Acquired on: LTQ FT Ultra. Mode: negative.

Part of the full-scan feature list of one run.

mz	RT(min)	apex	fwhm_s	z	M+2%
448.338	34.00	1.2e3	356	-	-
220.967	34.04	2.2e3	56	-	-
452.706	34.09	2.4e3	672	-	-
764.445	34.22	2.5e3	56	-	-
638.607	34.22	2.4e3	446	-	-
566.582	34.22	2.1e3	180	-	-
518.696	34.22	1.8e3	148	-	-
852.381	34.22	1.6e3	34	-	-
812.483	34.22	1.2e3	18	-	-
224.170	34.22	1.1e3	29	-	-
388.712	34.27	1.6e3	106	-	-
570.620	34.31	3.0e3	646	-	-
630.576	34.31	1.6e3	79	-	-
766.442	34.35	2.2e3	98	1	-
870.634	34.35	2.2e3	180	-	-
909.632	34.35	1.9e3	53	-	-
658.665	34.35	1.5e3	37	-	-
874.455	34.40	5.2e3	18	1	96
765.444	34.40	2.2e3	114	-	-
582.646	34.40	2.0e3	446	-	-
686.537	34.40	1.7e3	61	-	-
460.738	34.40	1.6e3	26	-	-
628.579	34.44	2.0e3	188	-	-
514.658	34.44	1.7e3	156	-	-
482.792	34.48	1.9e3	158	-	-
532.719	34.48	1.8e3	161	-	-
636.610	34.53	2.1e3	188	-	-
742.455	34.53	1.6e3	74	-	-
665.221	34.57	1.3e3	16	-	-
698.563	34.62	1.8e3	71	-	-
648.636	34.66	1.6e3	42	-	-
424.833	34.66	1.5e3	55	-	-
814.480	34.66	1.1e3	21	-	-
520.693	34.75	3.0e3	589	-	-
406.773	34.75	1.2e3	24	-	-
696.566	34.84	2.1e3	169	-	-
404.776	34.84	2.0e3	164	-	-
878.447	34.84	1.9e3	24	-	-
825.588	34.84	1.7e3	16	-	-
524.687	34.84	1.6e3	66	-	-
